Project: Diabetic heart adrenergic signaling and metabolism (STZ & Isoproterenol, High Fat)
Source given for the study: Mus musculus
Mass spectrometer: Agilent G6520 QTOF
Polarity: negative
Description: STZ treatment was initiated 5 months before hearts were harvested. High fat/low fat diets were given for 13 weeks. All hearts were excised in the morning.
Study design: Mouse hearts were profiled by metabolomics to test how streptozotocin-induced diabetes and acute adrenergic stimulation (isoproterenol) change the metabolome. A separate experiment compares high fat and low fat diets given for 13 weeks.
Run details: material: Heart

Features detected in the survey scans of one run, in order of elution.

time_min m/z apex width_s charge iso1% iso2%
11.48 486.252 1.0e3 37 - - -
11.48 198.954 7.7e2 11 - - -
11.50 326.032 9.3e2 14 - - -
11.50 444.141 8.2e2 12 - - -
11.50 261.057 7.8e2 15 - - -
11.50 404.230 7.4e2 10 - - -
11.50 516.276 7.2e2 5 - - -
11.51 636.213 1.2e3 55 - - -
11.51 473.266 9.9e2 9 - - -
11.51 445.223 9.5e2 15 - - -
11.51 415.177 8.6e2 82 - - -
11.51 406.157 7.5e2 12 - - -
11.51 663.352 7.1e2 19 - - -
11.53 489.279 1.5e3 91 - - -
11.53 501.269 1.4e3 11 - - -
11.53 329.096 1.3e3 41 - - -
11.53 290.072 8.5e2 57 - - -
11.53 938.992 8.2e2 59 - - -
11.55 176.981 1.1e3 6 - - -
11.55 474.241 9.4e2 8 - - -
11.55 444.237 9.3e2 10 - - -
11.55 209.935 8.4e2 25 - - -
11.56 192.071 1.0e3 39 - - -
11.56 389.131 9.0e2 11 - - -
11.58 275.105 1.1e3 26 - - -
11.58 232.996 1.0e3 7 - - -
11.58 581.367 8.8e2 51 - - -
11.58 290.067 7.5e2 20 - - -
11.58 520.114 7.1e2 78 - - -
11.61 326.031 1.3e3 21 - - -
11.63 289.071 1.1e3 6 - - -
11.63 346.095 9.2e2 23 - - -
11.63 372.139 8.9e2 21 - - -
11.65 172.832 1.4e3 70 - - -
11.65 421.229 1.0e3 55 - - -
11.65 513.299 8.6e2 16 - - -
11.65 471.259 8.6e2 60 - - -
11.65 304.065 7.6e2 15 - - -
11.65 460.233 7.5e2 20 - - -
11.66 515.283 1.5e3 42 1 48 -
11.66 196.996 7.2e2 53 - - -
11.66 462.271 7.0e2 33 - - -
11.68 389.125 1.1e3 21 - - -
11.68 488.268 8.6e2 13 - - -
11.70 581.363 1.3e3 18 - - -
11.70 253.009 8.6e2 13 - - -
11.70 176.900 8.2e2 32 - - -
11.71 390.250 8.1e2 21 - - -
11.73 635.350 9.8e2 17 - - -
11.73 531.289 8.2e2 14 - - -
11.75 461.274 1.6e3 54 - - -
11.75 503.283 1.2e3 8 - - -
11.75 474.252 7.4e2 16 - - -
11.75 543.286 7.2e2 7 - - -
11.76 288.070 9.8e2 23 - - -
11.78 472.249 1.6e3 103 - - -
11.78 434.289 7.5e2 7 - - -
11.78 500.263 7.0e2 10 - - -
11.80 232.996 1.0e3 12 - - -
11.80 390.130 9.3e2 51 - - -
11.80 367.243 8.2e2 21 - - -
11.80 1010.003 7.5e2 38 - - -
11.80 617.343 7.5e2 13 - - -
11.80 347.211 7.2e2 20 - - -
11.80 699.372 7.2e2 20 - - -
11.81 331.109 1.1e3 15 - - -
11.81 463.283 9.6e2 16 - - -
11.81 529.294 9.4e2 15 - - -
11.81 491.273 7.0e2 21 - - -
11.83 283.264 1.2e3 11 - - -
11.83 475.288 8.0e2 12 - - -
11.83 637.351 7.2e2 21 - - -
11.84 527.280 8.4e2 36 - - -
11.84 432.263 8.4e2 45 - - -
11.84 671.342 7.8e2 18 - - -
11.86 196.906 1.0e3 57 - - -
11.86 198.955 9.9e2 29 - - -
11.86 475.301 8.6e2 10 - - -
11.86 358.157 7.8e2 29 - - -
11.86 287.913 7.3e2 45 - - -
11.88 445.227 9.5e2 15 - - -
11.88 233.047 9.2e2 11 - - -
11.88 444.138 7.4e2 15 - - -
11.89 473.274 1.1e3 33 - - -
11.89 406.161 7.7e2 32 - - -
11.91 331.268 7.2e2 56 - - -
11.91 663.352 6.9e2 10 - - -
11.93 661.371 8.0e2 50 - - -
11.94 530.294 8.5e2 7 - - -
11.96 255.236 1.4e3 16 - - -
11.96 458.221 8.4e2 34 - - -
11.96 1122.019 8.2e2 193 - - -
11.96 446.244 7.4e2 10 - - -
11.96 188.942 7.1e2 8 - - -
11.98 176.898 9.3e2 25 - - -
11.98 389.132 7.5e2 4 - - -
11.98 360.140 7.2e2 10 - - -
11.98 261.128 7.1e2 29 - - -
11.98 291.099 7.0e2 15 - - -
11.99 402.141 1.1e3 51 - - -
11.99 463.283 1.0e3 8 - - -
11.99 214.916 9.9e2 30 - - -
11.99 474.242 9.2e2 10 - - -
11.99 607.380 8.6e2 29 - - -
11.99 391.281 8.4e2 9 - - -
11.99 310.902 7.6e2 17 - - -
11.99 291.104 7.6e2 12 - - -
12.01 434.297 8.5e2 12 - - -
12.01 287.912 8.3e2 9 - - -
12.03 248.973 9.6e2 22 - - -
12.03 521.107 8.2e2 6 - - -
12.03 444.245 7.8e2 8 - - -
12.04 329.094 1.4e3 78 - - -
12.04 161.845 1.0e3 11 - - -
12.04 435.280 9.2e2 15 - - -
12.04 390.254 8.6e2 18 - - -
12.04 504.282 7.2e2 8 - - -
12.04 500.257 6.9e2 17 - - -
12.06 519.263 7.0e2 7 - - -
12.08 275.105 1.0e3 22 - - -
12.08 390.135 8.4e2 6 - - -
12.09 517.280 1.2e3 66 - - -
12.11 272.885 1.0e3 21 - - -
12.11 432.262 1.0e3 10 - - -
12.11 531.287 8.9e2 16 - - -
12.11 93.036 8.6e2 50 - - -
12.11 195.034 8.5e2 86 - - -
12.13 268.903 9.6e2 52 - - -
12.13 312.909 8.6e2 37 - - -
12.14 636.214 8.5e2 79 - - -
12.16 316.065 1.0e3 110 - - -
12.16 253.018 9.5e2 10 - - -
12.16 431.181 8.9e2 24 - - -
12.16 304.065 8.6e2 79 - - -
12.18 317.097 1.4e3 44 - - -
12.18 214.918 1.2e3 8 - - -
12.18 199.806 1.1e3 116 - - -
12.18 543.289 7.7e2 14 - - -
12.19 132.873 1.5e3 7 - - -
12.19 442.138 1.4e3 70 - - -
12.19 463.278 1.2e3 7 - - -
12.19 219.845 8.9e2 41 - - -
12.19 285.103 8.7e2 19 - - -
12.21 275.055 7.1e2 15 - - -
12.23 297.823 9.1e2 44 - - -
12.23 490.273 7.4e2 6 - - -
12.24 475.289 9.6e2 13 - - -
12.24 530.300 7.9e2 18 - - -
12.26 607.380 8.5e2 88 1 36 -
12.26 221.844 8.0e2 26 - - -
12.26 347.215 7.4e2 14 - - -
12.28 460.229 8.2e2 11 - - -
12.28 516.289 7.3e2 12 - - -
12.29 272.885 1.1e3 30 - - -
12.29 445.226 9.5e2 9 - - -
12.29 195.907 8.1e2 23 - - -
12.29 312.912 7.1e2 15 - - -
12.31 255.824 1.0e3 46 - - -
12.31 219.848 9.8e2 19 - - -
12.31 531.293 9.1e2 23 - - -
12.31 617.349 8.2e2 36 1 58 -
12.33 673.365 1.2e3 17 - - -
12.33 116.930 1.1e3 100 - - -
12.33 214.916 9.1e2 6 - - -
12.34 543.283 7.0e2 16 - - -
12.36 505.274 9.1e2 11 - - -
12.36 521.113 9.0e2 42 - - -
12.36 196.996 8.5e2 34 - - -
12.36 543.297 7.3e2 11 - - -
12.38 159.846 1.4e3 102 - - -
12.38 304.171 9.1e2 80 - - -
12.38 390.255 9.0e2 14 - - -
12.38 390.135 8.8e2 9 - - -
12.38 365.226 8.0e2 25 - - -
12.38 192.072 7.9e2 45 - - -
12.39 276.054 1.3e3 11 - - -
12.39 432.267 1.1e3 12 - - -
12.39 444.140 7.3e2 22 - - -
12.41 958.237 8.7e2 8 - - -
12.41 491.269 8.6e2 14 - - -
12.43 435.280 1.2e3 15 - - -
12.43 513.295 1.1e3 43 - - -
12.43 174.832 8.0e2 81 - - -
12.44 938.994 7.8e2 109 - - -
12.44 591.330 7.1e2 8 - - -
12.46 501.269 1.4e3 16 - - -
12.46 263.007 1.1e3 51 - - -
12.46 174.955 1.0e3 6 - - -
12.46 421.224 9.2e2 6 1 45 -
12.46 361.190 8.2e2 27 - - -
12.46 177.035 7.9e2 13 - - -
12.46 527.282 7.0e2 13 - - -
12.47 198.957 1.1e3 60 - - -
12.47 502.264 1.1e3 13 - - -
12.49 505.274 1.1e3 14 1 40 -
12.51 177.039 8.0e2 9 - - -
12.51 195.032 7.2e2 15 - - -
12.51 275.219 6.9e2 9 - - -
12.52 288.069 9.6e2 56 - - -
12.52 248.045 8.7e2 36 - - -
